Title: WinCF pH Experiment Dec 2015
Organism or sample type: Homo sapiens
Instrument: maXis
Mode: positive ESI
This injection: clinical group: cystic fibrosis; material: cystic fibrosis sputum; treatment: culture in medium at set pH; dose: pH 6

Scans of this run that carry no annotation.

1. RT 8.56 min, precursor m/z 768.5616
109.0994(7), 164.0073(12), 184.0717(100)
185.0753(10), 186.0764(8), 264.2639(8)
496.5826(7), 623.5213(9), 624.5031(7)
627.5365(19), 628.5408(7), 708.5130(7)
709.5091(8), 766.5463(7)

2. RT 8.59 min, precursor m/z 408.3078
94.0264(21), 122.0561(24), 136.0727(20)
150.0901(23), 151.0922(34), 178.1210(39)
184.0718(57), 221.1699(26), 250.1774(100)
251.1732(21), 264.2618(43), 266.1705(27)
267.1758(25), 369.3947(19)

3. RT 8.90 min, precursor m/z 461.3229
109.0995(10), 125.0880(13), 126.0906(9)
133.0894(11), 184.0724(11), 207.1336(11)
252.1472(10), 321.2407(13), 388.2683(9)
402.2312(12), 442.1989(10), 443.3953(9)
444.3335(9), 461.3229(100)

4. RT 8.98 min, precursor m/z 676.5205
111.1206(28), 125.0989(31), 165.1113(26)
184.0759(49), 185.0768(33), 251.2258(24)
256.2640(25), 329.2458(24), 356.2927(31)
377.3073(25), 398.3962(25), 410.4938(30)
673.4868(25), 676.5248(100)

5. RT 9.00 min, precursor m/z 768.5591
146.9804(15), 164.0070(11), 184.0727(100)
185.0750(15), 269.2278(13), 341.3043(16)
508.5427(11), 625.5120(14), 627.5345(48)
628.5386(16), 707.4973(10), 709.5084(15)
711.5150(11), 712.5299(12)

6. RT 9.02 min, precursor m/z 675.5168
137.1330(8), 176.0777(7), 184.0756(14)
201.1518(7), 254.2665(7), 278.2554(8)
321.2013(7), 321.2441(10), 341.1915(7)
403.2763(7), 433.2729(9), 451.4223(8)
623.4561(7), 675.5165(100)

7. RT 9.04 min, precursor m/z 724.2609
146.9831(13), 184.0732(100), 186.0730(13)
363.2864(9), 542.4949(8), 543.4985(20)
585.5438(8), 666.4843(23), 667.4832(16)
683.2339(81), 684.2350(39), 685.2278(37)
686.2331(20), 721.6191(8)

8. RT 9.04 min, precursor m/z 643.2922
133.0872(8), 137.0703(9), 155.1065(10)
181.1203(8), 216.1420(8), 247.2313(10)
259.1305(9), 272.2171(10), 286.3093(26)
304.2755(9), 362.2737(9), 423.3132(9)
511.2471(12), 643.2955(100)

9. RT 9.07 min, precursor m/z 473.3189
97.1007(11), 118.0918(11), 192.1812(12)
196.1479(11), 215.1225(11), 244.2617(26)
245.2637(16), 271.1913(11), 305.1278(64)
361.1917(100), 362.1937(37), 397.3722(12)
417.2476(15), 429.3264(15)

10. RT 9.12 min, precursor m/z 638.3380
165.1092(23), 166.0961(20), 215.1394(25)
223.0469(19), 329.2440(25), 335.1721(45)
453.1267(27), 508.5424(20), 509.1844(100)
510.1850(19), 565.2521(33), 566.2508(22)
621.3145(42), 622.3291(30)

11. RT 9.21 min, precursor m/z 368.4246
93.0710(6), 95.0858(6), 110.0630(7)
141.0696(6), 151.0556(6), 181.1951(6)
235.1298(6), 257.1341(5), 297.3040(6)
300.2488(7), 324.3204(5), 327.2223(6)
352.3559(7), 368.4247(100)

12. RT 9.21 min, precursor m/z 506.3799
111.0454(11), 118.0897(13), 144.0770(12)
163.1100(13), 221.1453(12), 254.2454(100)
256.2623(12), 258.2768(12), 270.3174(11)
282.3104(15), 299.2060(13), 498.1657(13)
504.5053(13), 506.3798(34)

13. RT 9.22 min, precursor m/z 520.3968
254.2457(100), 255.2495(18), 255.2787(10)
256.2506(7), 268.2586(10), 269.3053(9)
270.3176(9), 348.3673(7), 367.8033(7)
376.1617(8), 423.3861(10), 518.4935(8)
518.5595(8), 520.3950(60)

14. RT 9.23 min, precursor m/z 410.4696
109.1015(27), 124.9990(15), 127.1508(13)
135.1140(14), 163.0818(17), 181.0826(14)
184.0717(19), 186.2146(14), 197.0759(13)
197.1931(15), 242.2854(20), 264.2677(24)
325.1539(15), 410.4734(100)

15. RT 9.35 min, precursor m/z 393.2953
109.1015(8), 135.1128(8), 142.1600(8)
149.0230(100), 150.0280(52), 151.0318(9)
154.0509(7), 167.0354(8), 170.0524(7)
184.0715(13), 219.1713(7), 264.2729(7)
279.1282(9), 333.1752(8)

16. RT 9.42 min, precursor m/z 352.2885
109.1004(4), 121.1002(3), 124.9993(4)
184.0721(100), 185.0734(8), 256.2597(4)
264.2662(52), 265.2664(20), 266.2729(3)
350.3175(3)

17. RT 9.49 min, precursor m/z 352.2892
123.1212(7), 125.0014(13), 149.1304(10)
152.1395(5), 163.0613(6), 184.0718(100)
185.0755(7), 257.2641(7), 264.2666(60)
265.2670(24), 297.2190(6), 312.3301(5)
322.3098(5), 350.2444(6)

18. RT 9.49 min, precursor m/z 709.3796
104.1123(3), 124.9994(5), 184.0726(100)
185.0742(22), 186.0744(10), 264.2719(3)
382.2039(3), 565.5650(3), 707.1670(4)
707.5407(5)

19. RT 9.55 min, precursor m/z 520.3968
147.1160(5), 149.0197(5), 228.1976(3)
254.2462(100), 255.2504(23), 267.1553(4)
270.3185(4), 282.2709(5), 304.3270(4)
322.2009(7), 520.3979(41)

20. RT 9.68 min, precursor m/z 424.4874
95.0876(12), 119.0875(14), 124.0916(12)
135.1174(13), 161.1303(12), 181.0772(12)
184.1369(12), 189.1312(19), 291.1757(12)
308.3298(22), 382.3521(16), 408.4424(14)
422.4678(19), 424.4878(100)

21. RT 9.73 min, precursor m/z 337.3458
97.0654(79), 109.1036(72), 112.1226(91)
116.1105(70), 120.0832(80), 139.0767(74)
165.0911(88), 178.0989(69), 236.1000(100)
279.0885(79), 280.1290(69), 284.2883(77)
296.1459(78), 298.3192(93)

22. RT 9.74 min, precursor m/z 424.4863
107.0515(9), 119.0876(8), 123.1171(8)
127.0971(8), 155.1362(8), 205.1940(8)
282.3080(7), 299.1166(8), 308.3328(13)
378.4056(8), 391.3535(7), 422.4690(8)
422.8795(8), 424.4896(100)

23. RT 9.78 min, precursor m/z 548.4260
122.0714(7), 254.2470(19), 267.1573(16)
271.3153(9), 282.2766(100), 283.2834(12)
307.1843(8), 418.3980(9), 434.3243(9)
489.3923(8), 508.5501(16), 510.5596(10)
545.5648(10), 548.4296(70)

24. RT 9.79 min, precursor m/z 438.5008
132.1004(14), 179.1003(11), 205.1639(13)
207.0275(13), 209.1611(12), 214.2469(17)
225.2103(12), 230.2502(12), 235.1965(13)
291.2571(13), 315.2045(12), 436.3909(20)
436.4951(21), 438.5042(100)

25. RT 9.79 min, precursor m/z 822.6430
96.0359(11), 130.1654(11), 164.0066(27)
184.0715(100), 185.0755(16), 319.2551(10)
494.5686(12), 638.1396(10), 761.6328(13)
762.4340(10), 766.5813(12), 818.6626(12)
820.6424(13), 822.6446(60)

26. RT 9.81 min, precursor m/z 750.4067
120.9624(6), 164.0073(4), 184.0719(100)
185.0758(9), 335.2695(4), 385.2737(7)
389.3011(9), 605.5568(7), 607.5579(8)
709.3815(37), 710.3842(24), 711.3821(20)
712.3773(10), 713.3873(5)

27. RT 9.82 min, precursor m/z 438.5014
132.1017(14), 138.1075(8), 148.0866(8)
165.1648(9), 174.0468(8), 234.1516(9)
240.2679(9), 242.2925(9), 272.1834(10)
293.2551(8), 394.4333(17), 436.3967(16)
436.4850(12), 438.5038(100)

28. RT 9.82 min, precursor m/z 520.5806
232.0180(8), 255.2403(11), 255.2687(11)
264.2607(10), 267.1505(11), 267.1982(7)
270.3164(9), 322.1982(17), 323.1980(16)
341.2864(7), 473.4030(9), 518.5569(13)
518.8248(7), 520.5801(100)

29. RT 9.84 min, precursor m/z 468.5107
109.1032(11), 137.1309(21), 170.1477(12)
240.2682(24), 242.2458(12), 243.2979(12)
244.2617(15), 254.2817(29), 268.3118(14)
294.1062(12), 322.3438(20), 450.4926(14)
466.5295(28), 468.5147(100)

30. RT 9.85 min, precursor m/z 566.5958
104.1056(26), 210.2254(21), 242.2847(23)
264.2595(36), 282.3126(75), 283.3141(20)
286.3090(27), 305.2523(23), 313.2826(29)
394.4056(35), 425.3929(100), 433.3164(21)
564.4058(33), 564.5988(82)
